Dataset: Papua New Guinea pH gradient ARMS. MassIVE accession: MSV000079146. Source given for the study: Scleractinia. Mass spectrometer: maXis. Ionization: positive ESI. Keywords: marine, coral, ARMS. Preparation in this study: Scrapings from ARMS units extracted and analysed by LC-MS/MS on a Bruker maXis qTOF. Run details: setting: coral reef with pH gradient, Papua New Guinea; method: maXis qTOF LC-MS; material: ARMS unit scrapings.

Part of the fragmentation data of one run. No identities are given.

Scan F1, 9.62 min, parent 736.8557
**BIG PEAKS [above 25% of base peak]** 158.958,226.952,294.944,362.930,430.913,467.557,498.910
**MID-SIZE PEAKS [5-25%]** 173.132,228.947,304.232,311.921,327.038,355.150,394.882,442.877,467.291,472.892,558.849,664.316,669.393,702.865,734.531

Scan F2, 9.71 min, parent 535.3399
**BIG PEAKS [above 25% of base peak]** 142.937,226.952,535.336
**MID-SIZE PEAKS [5-25%]** 129.987,143.937,144.933,158.965,197.977,200.951,216.922,231.922,263.951,265.949,298.913,306.876,330.245,399.136,401.290,451.812,468.237,489.788,507.936

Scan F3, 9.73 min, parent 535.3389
**BIG PEAKS [above 25% of base peak]** 142.938,226.950,535.338
**MID-SIZE PEAKS [5-25%]** 129.989,143.120,158.965,160.948,264.929,265.963,289.137,326.160,331.103,335.178,337.255,362.929,366.906,368.891,375.213,465.224,475.292,533.301,533.659

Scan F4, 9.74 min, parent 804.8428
**BIG PEAKS [above 25% of base peak]** 90.975,226.949,294.936,334.953,362.217,362.918,404.911,414.320,430.905,498.899,535.357,555.181,566.895,582.875,598.853,600.408,601.896,667.320,667.423,671.298,702.876,770.832

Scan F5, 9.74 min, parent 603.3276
**BIG PEAKS [above 25% of base peak]** 226.949,535.341,536.344
**MID-SIZE PEAKS [5-25%]** 129.989,142.937,193.985,200.947,217.104,228.956,232.903,271.152,278.928,303.223,306.897,337.207,362.930,384.897,431.939,537.326,537.359,545.210,601.544

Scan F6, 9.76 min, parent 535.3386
**BIG PEAKS [above 25% of base peak]** 142.939,226.952,535.341
**MID-SIZE PEAKS [5-25%]** 128.954,129.989,158.964,170.079,197.966,200.951,230.924,232.096,232.927,260.121,265.957,266.960,277.149,336.930,372.885,451.247,479.327,532.354,533.829

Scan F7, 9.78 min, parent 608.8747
**BIG PEAKS [above 25% of base peak]** 200.952,226.951,265.957,293.153,336.925,378.906,404.917,472.901
**MID-SIZE PEAKS [5-25%]** 158.963,243.136,270.970,294.950,336.244,337.932,340.039,343.232,407.274,447.907,470.373,514.893,539.358,606.322

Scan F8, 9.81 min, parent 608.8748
**BIG PEAKS [above 25% of base peak]** 200.951,226.951,336.928
**MID-SIZE PEAKS [5-25%]** 158.964,198.963,228.951,265.954,268.149,268.929,284.299,293.148,301.214,310.910,337.210,354.203,362.927,404.929,455.286,538.269,547.301,606.430,606.507

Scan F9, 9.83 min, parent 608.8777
**BIG PEAKS [above 25% of base peak]** 200.952,226.954,336.930
**MID-SIZE PEAKS [5-25%]** 126.058,171.120,249.172,266.003,303.203,337.011,337.933,338.218,340.238,362.923,404.917,405.001,447.925,472.903,498.919,544.803,606.394,606.702,606.894

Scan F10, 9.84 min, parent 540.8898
**BIG PEAKS [above 25% of base peak]** 158.962,200.952,226.951,265.954
**MID-SIZE PEAKS [5-25%]** 129.989,132.988,135.004,158.912,171.977,174.950,239.969,243.938,253.140,275.136,310.931,339.203,436.149,470.326,500.267,538.421,539.225,539.363

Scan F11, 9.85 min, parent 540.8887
**BIG PEAKS [above 25% of base peak]** 200.953
**MID-SIZE PEAKS [5-25%]** 129.986,130.124,158.967,173.080,197.975,202.963,203.003,209.064,226.949,265.967,291.121,293.128,314.899,336.164,336.920,351.108,359.115,448.854,538.435,538.499,539.317

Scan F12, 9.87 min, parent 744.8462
**BIG PEAKS [above 25% of base peak]** 200.957,226.951,336.927,404.922,447.898,469.930,472.901,498.898,540.891
**MID-SIZE PEAKS [5-25%]** 106.949,242.920,268.962,385.239,388.342,430.911,431.921,432.909,477.344,592.851,608.880,679.817,702.882

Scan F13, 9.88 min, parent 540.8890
**BIG PEAKS [above 25% of base peak]** 200.952,226.948
**MID-SIZE PEAKS [5-25%]** 129.985,133.982,158.964,197.978,201.956,205.078,227.184,235.038,242.935,252.871,253.986,266.958,268.939,275.860,310.923,334.856,337.863,402.194,453.212,479.355

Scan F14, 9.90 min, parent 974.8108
**BIG PEAKS [above 25% of base peak]** 226.950,265.961,362.926,430.918,498.905,566.888,634.879
**MID-SIZE PEAKS [5-25%]** 158.964,174.936,243.012,295.939,379.905,472.902,499.900,567.891,635.883,669.421,702.861,744.874,804.496,838.831,840.514

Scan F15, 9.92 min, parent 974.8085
**BIG PEAKS [above 25% of base peak]** 158.965,226.952,362.922,430.917,498.905,566.892,634.883,702.862,838.816
**MID-SIZE PEAKS [5-25%]** 327.139,352.915,410.154,427.286,469.928,500.198,500.937,501.887,527.220,606.397,862.433,897.051,906.808

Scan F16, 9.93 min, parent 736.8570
**BIG PEAKS [above 25% of base peak]** 226.949,362.926,430.908,498.903
**MID-SIZE PEAKS [5-25%]** 158.964,311.931,352.903,365.946,368.891,375.221,391.182,396.882,397.235,405.901,424.833,472.915,495.846,535.343,540.889,668.447,680.873,702.866

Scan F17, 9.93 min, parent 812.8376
**BIG PEAKS [above 25% of base peak]** 226.952,362.922,430.917,469.933,540.884,608.886
**MID-SIZE PEAKS [5-25%]** 129.985,150.129,393.061,404.931,419.167,470.955,488.877,537.316,539.856,582.880,608.867,676.881,677.787,744.826,786.833,809.565

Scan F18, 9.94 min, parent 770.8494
**BIG PEAKS [above 25% of base peak]** 226.951,294.936,362.929,430.913
**MID-SIZE PEAKS [5-25%]** 90.986,106.967,158.964,216.923,243.168,246.094,295.956,353.091,364.933,431.925,466.540,489.892,540.913,566.882
**SMALL PEAKS [below 5%]** 362.862,393.288,429.334,705.258

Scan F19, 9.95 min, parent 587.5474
**BIG PEAKS [above 25% of base peak]** 226.953,587.550
**MID-SIZE PEAKS [5-25%]** 106.956,158.967,159.970,171.107,205.200,227.972,270.986,294.934,315.136,315.913,362.925,383.124,389.846,404.916,423.317,430.907,445.164,523.221,560.834,585.443

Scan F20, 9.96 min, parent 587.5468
**BIG PEAKS [above 25% of base peak]** 587.553
**MID-SIZE PEAKS [5-25%]** 129.985,158.964,181.952,200.949,226.955,227.957,263.991,265.964,294.934,315.133,332.863,336.927,340.907,341.157,397.193,404.917,413.282,423.315,453.196,475.303,578.031

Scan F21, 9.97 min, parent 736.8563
**BIG PEAKS [above 25% of base peak]** 158.964,226.953,362.927,498.889,702.877
**MID-SIZE PEAKS [5-25%]** 203.008,242.926,243.143,253.153,277.104,336.928,360.324,369.359,379.003,430.916,462.012,540.909,563.850,566.936,567.912,637.301,671.540

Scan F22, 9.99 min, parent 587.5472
**BIG PEAKS [above 25% of base peak]** 226.946,587.550
**MID-SIZE PEAKS [5-25%]** 135.004,158.964,200.950,227.952,230.936,243.940,244.977,245.151,247.018,265.970,336.926,362.924,381.294,382.971,417.366,469.923,508.305,548.422,585.348,585.489

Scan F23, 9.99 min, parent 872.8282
**BIG PEAKS [above 25% of base peak]** 226.950,498.894
**MID-SIZE PEAKS [5-25%]** 135.055,150.125,175.951,197.969,311.176,362.923,381.259,463.912,498.957,566.876,599.892,600.847,634.878,702.881,732.866,734.564,735.865,774.517,792.302,856.477

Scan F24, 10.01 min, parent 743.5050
**BIG PEAKS [above 25% of base peak]** 158.962,200.949,226.951,265.963,294.933,336.926,404.915,430.915,743.510
**MID-SIZE PEAKS [5-25%]** 269.950,332.916,337.926,362.929,383.945,402.232,469.940,472.900,512.842,540.880,611.081,651.356,732.160

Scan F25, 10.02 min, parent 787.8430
**BIG PEAKS [above 25% of base peak]** 158.963,226.950,243.924,294.938,333.941,362.923,378.912,404.923,430.912,446.912,447.901,472.912,598.866,651.299,784.623
**MID-SIZE PEAKS [5-25%]** 285.057,295.147,381.107,582.879,648.550,733.474,782.807

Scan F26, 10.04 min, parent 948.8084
**BIG PEAKS [above 25% of base peak]** 226.951
**MID-SIZE PEAKS [5-25%]** 174.944,197.978,294.935,312.920,362.932,411.195,447.901,465.237,472.896,472.927,498.907,540.901,566.890,605.888,610.870,676.877,702.890,746.892,770.821,876.240,944.012

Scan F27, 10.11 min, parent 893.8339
**BIG PEAKS [above 25% of base peak]** 158.963,226.952,420.891,469.935
**MID-SIZE PEAKS [5-25%]** 216.926,227.955,242.932,265.958,276.934,382.298,383.109,404.899,422.221,430.906,449.220,514.905,540.885,566.866,634.857,676.861,687.355,744.855

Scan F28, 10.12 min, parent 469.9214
**BIG PEAKS [above 25% of base peak]** 129.986,200.954,226.949,265.962
**MID-SIZE PEAKS [5-25%]** 130.994,132.933,158.970,197.974,198.979,271.320,329.198,334.913,341.031,361.075,383.205,411.252,466.556,466.982,467.279,468.092,468.303,468.342

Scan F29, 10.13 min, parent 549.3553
**BIG PEAKS [above 25% of base peak]** 142.938,549.357
**MID-SIZE PEAKS [5-25%]** 107.976,113.131,129.994,158.970,200.949,208.949,216.919,217.108,226.951,227.178,278.932,336.925,378.921,461.259,481.256,503.436,511.294,516.845,547.342,547.396

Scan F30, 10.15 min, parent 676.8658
**BIG PEAKS [above 25% of base peak]** 158.964,200.952,226.948,336.927,346.214,362.929,404.918,406.953,430.918,446.900,469.928,472.899,472.937
**MID-SIZE PEAKS [5-25%]** 174.113,242.924,334.972,343.228,441.152,471.927,540.860,540.912,541.398

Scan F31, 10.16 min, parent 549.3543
**BIG PEAKS [above 25% of base peak]** 142.938,226.951,549.361
**MID-SIZE PEAKS [5-25%]** 184.073,200.952,206.903,216.920,227.955,230.918,329.238,333.953,362.930,364.213,378.270,388.840,390.227,395.196,397.173,410.954,411.305,546.351,547.340

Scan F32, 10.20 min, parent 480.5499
**BIG PEAKS [above 25% of base peak]** 480.547
**MID-SIZE PEAKS [5-25%]** 107.971,137.072,158.964,177.090,184.900,191.100,230.918,237.107,242.934,307.219,333.182,353.064,355.034,358.221,363.040,371.162,391.241,412.225,441.296,459.388,478.178

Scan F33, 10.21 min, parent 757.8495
**BIG PEAKS [above 25% of base peak]** 226.949,362.929,401.938,488.869,556.856,566.884
**MID-SIZE PEAKS [5-25%]** 158.962,268.932,270.975,339.195,349.945,352.897,391.174,438.208,447.922,485.908,498.879,513.763,530.832,551.189,608.919,673.881

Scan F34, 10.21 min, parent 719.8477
**BIG PEAKS [above 25% of base peak]** 200.954,226.952,243.938,362.925,469.924,651.303
**MID-SIZE PEAKS [5-25%]** 227.948,242.927,265.965,270.975,294.930,333.959,336.930,378.916,451.116,452.186,468.225,517.332,583.852,652.165,653.295,717.537

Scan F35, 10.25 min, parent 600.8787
**BIG PEAKS [above 25% of base peak]** 226.950,362.928,430.915
**MID-SIZE PEAKS [5-25%]** 123.942,141.961,158.962,158.980,227.966,263.117,294.932,294.959,295.937,306.893,352.895,363.915,387.098,394.893,404.918,427.108,498.899,502.876,547.167

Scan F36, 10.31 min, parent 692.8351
**BIG PEAKS [above 25% of base peak]** 158.964,200.953,226.951
**MID-SIZE PEAKS [5-25%]** 215.062,216.914,259.181,265.966,279.154,284.080,285.933,293.151,336.927,362.929,367.177,369.250,401.941,405.901,430.915,486.917,541.885,605.289,623.265

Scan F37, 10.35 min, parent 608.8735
**BIG PEAKS [above 25% of base peak]** 200.951,226.950
**MID-SIZE PEAKS [5-25%]** 90.979,95.088,129.983,158.964,163.032,184.925,200.986,202.045,202.963,232.157,242.944,243.952,265.962,267.983,283.259,336.925,337.146,379.921,493.293,497.053

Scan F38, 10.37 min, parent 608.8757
**BIG PEAKS [above 25% of base peak]** 200.951,226.950
**MID-SIZE PEAKS [5-25%]** 90.977,158.965,211.201,227.957,231.935,237.116,243.945,265.956,268.935,269.944,294.941,298.034,336.925,407.274,433.272,489.282,541.303,576.880,605.388,605.887

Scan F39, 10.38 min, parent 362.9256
**BIG PEAKS [above 25% of base peak]** 158.964
**MID-SIZE PEAKS [5-25%]** 90.976,94.855,104.969,122.978,149.115,159.969,179.143,207.094,214.103,226.948,227.957,230.058,240.054,242.054,245.153,320.153,361.250

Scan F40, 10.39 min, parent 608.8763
**BIG PEAKS [above 25% of base peak]** 200.952,226.950
**MID-SIZE PEAKS [5-25%]** 129.987,158.960,172.046,174.935,186.087,221.110,265.962,268.963,331.193,336.927,347.068,351.129,360.140,362.915,423.206,447.916,482.324,527.305,558.420,573.857

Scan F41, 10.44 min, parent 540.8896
**BIG PEAKS [above 25% of base peak]** 200.952
**MID-SIZE PEAKS [5-25%]** 129.986,134.996,137.060,142.939,151.102,158.962,174.951,185.891,197.974,202.956,226.949,242.927,254.134,267.109,267.923,271.053,337.916,365.120,408.225,538.404,539.273

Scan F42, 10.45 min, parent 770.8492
**BIG PEAKS [above 25% of base peak]** 226.951,362.927,430.913
**MID-SIZE PEAKS [5-25%]** 158.965,173.085,218.921,226.981,227.953,286.922,294.938,297.094,362.040,364.938,404.924,420.885,431.910,498.900,506.947,634.878,704.549
**SMALL PEAKS [below 5%]** 363.940,381.303

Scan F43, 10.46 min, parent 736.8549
**BIG PEAKS [above 25% of base peak]** 226.950,336.927,362.930
**MID-SIZE PEAKS [5-25%]** 158.962,257.151,294.936,333.971,364.927,430.913,431.919,447.889,462.876,462.965,463.355,498.902,566.891,634.877,660.829,702.867,703.900,728.849,734.455

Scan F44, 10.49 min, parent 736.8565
**BIG PEAKS [above 25% of base peak]** 226.950,362.922,362.984,430.920
**MID-SIZE PEAKS [5-25%]** 158.967,226.992,241.161,293.159,294.954,310.936,349.236,363.922,401.947,463.344,498.903,499.876,566.936,634.877,666.455,702.905,703.838,703.880

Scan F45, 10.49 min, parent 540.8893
**BIG PEAKS [above 25% of base peak]** 158.963,200.952,226.953
**MID-SIZE PEAKS [5-25%]** 54.980,129.990,132.959,135.004,142.936,144.934,162.944,175.042,175.956,197.975,216.932,227.971,255.123,289.108,310.925,407.713,409.302,441.239,443.923

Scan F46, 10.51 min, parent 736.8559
**BIG PEAKS [above 25% of base peak]** 158.965,226.949,362.928,363.944,393.907,401.950,430.913,535.207,566.888,566.958,634.868,702.871
**MID-SIZE PEAKS [5-25%]** 227.956,294.933,378.909,465.934,469.916,494.560,498.902,665.503,666.476,708.808

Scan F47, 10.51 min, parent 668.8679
**BIG PEAKS [above 25% of base peak]** 158.964,226.952,362.928,430.909,498.909
**MID-SIZE PEAKS [5-25%]** 159.964,174.955,200.952,225.922,227.950,294.942,303.179,307.223,315.132,336.936,430.869,465.191,566.888,567.888,605.433,634.891,666.500

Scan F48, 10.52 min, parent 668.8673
**BIG PEAKS [above 25% of base peak]** 158.967,226.951,362.924,430.911
**MID-SIZE PEAKS [5-25%]** 185.119,227.950,242.919,253.180,363.916,369.235,385.233,396.942,409.023,430.988,498.898,501.855,525.056,566.884,570.871,634.863,665.309,666.440

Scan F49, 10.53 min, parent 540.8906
**BIG PEAKS [above 25% of base peak]** 129.984,200.952,226.951
**MID-SIZE PEAKS [5-25%]** 130.992,158.962,174.949,202.954,239.972,265.042,265.957,266.960,268.967,270.982,275.152,278.895,300.116,336.934,398.152,420.252,450.161,502.495,508.274

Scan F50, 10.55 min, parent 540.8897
**BIG PEAKS [above 25% of base peak]** 158.963,200.953,226.953,336.931
**MID-SIZE PEAKS [5-25%]** 129.991,178.048,197.122,198.951,207.106,208.940,265.961,266.966,268.956,294.936,320.867,337.175,430.910,471.297,502.509,538.304,539.294,540.894

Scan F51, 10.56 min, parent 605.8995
**BIG PEAKS [above 25% of base peak]** 129.987,158.965,200.952,226.950,265.959
**MID-SIZE PEAKS [5-25%]** 127.149,132.988,173.085,197.977,201.949,217.936,268.932,317.184,336.927,341.259,379.921,434.907,437.334,463.900,520.607,543.257,572.839

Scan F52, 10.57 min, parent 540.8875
**BIG PEAKS [above 25% of base peak]** 200.952,226.951
**MID-SIZE PEAKS [5-25%]** 113.072,129.991,130.995,134.097,159.043,160.968,177.088,184.887,201.958,219.136,243.938,265.967,268.958,271.799,294.175,300.300,301.290,304.039,317.171,510.386

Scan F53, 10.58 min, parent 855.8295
**BIG PEAKS [above 25% of base peak]** 226.952,362.923,430.917,447.903
**MID-SIZE PEAKS [5-25%]** 265.962,294.945,350.210,378.917,379.921,444.866,449.943,469.913,498.891,514.887,514.933,515.914,566.931,582.861,636.863,651.872,685.578,852.558

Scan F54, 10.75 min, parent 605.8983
**BIG PEAKS [above 25% of base peak]** 200.953,226.950
**MID-SIZE PEAKS [5-25%]** 106.948,107.045,129.989,158.965,196.979,197.978,243.027,249.168,265.953,267.973,270.975,284.006,336.923,362.913,364.227,365.349,366.898,401.925,573.505,603.413

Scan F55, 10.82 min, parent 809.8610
**BIG PEAKS [above 25% of base peak]** 226.949,336.934,401.936,404.908,472.898
**MID-SIZE PEAKS [5-25%]** 150.127,200.949,227.949,228.954,265.964,294.938,297.001,362.926,378.901,420.881,430.910,469.922,511.943,517.890,540.890,582.858,624.836

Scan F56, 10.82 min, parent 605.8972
**BIG PEAKS [above 25% of base peak]** 200.951,226.952,265.962,336.923
**MID-SIZE PEAKS [5-25%]** 129.987,158.965,162.941,175.031,197.980,198.009,227.829,243.944,260.902,266.969,275.162,294.940,362.927,363.169,366.911,378.917,603.480,603.562

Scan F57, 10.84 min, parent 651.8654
**BIG PEAKS [above 25% of base peak]** 158.962,226.951,265.965,336.924
**MID-SIZE PEAKS [5-25%]** 107.973,200.947,228.953,242.920,243.938,244.989,311.006,311.977,333.941,362.927,395.891,401.949,430.918,463.226,494.849,648.378,649.362,649.559

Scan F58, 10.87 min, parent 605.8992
**BIG PEAKS [above 25% of base peak]** 129.987,200.953,226.951,265.963
**MID-SIZE PEAKS [5-25%]** 132.984,135.050,158.963,197.973,216.918,243.944,266.963,268.960,271.146,362.924,370.197,381.288,400.321,438.196,439.881,447.915,495.848,514.911

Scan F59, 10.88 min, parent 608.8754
**BIG PEAKS [above 25% of base peak]** 200.954,226.952,265.962,270.976,336.933,404.922,472.916
**MID-SIZE PEAKS [5-25%]** 130.990,158.962,240.019,266.975,267.984,268.947,294.927,311.041,331.253,336.975,355.092,362.923,401.941,405.925,471.238

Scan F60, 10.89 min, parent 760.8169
**BIG PEAKS [above 25% of base peak]** 158.963,216.925,218.923,226.953,227.952,336.932,352.897,354.887,362.930,430.909,494.570,608.897
**MID-SIZE PEAKS [5-25%]** 128.951,263.055,337.933,347.045,366.923,420.882,447.890,505.185,641.594,701.847
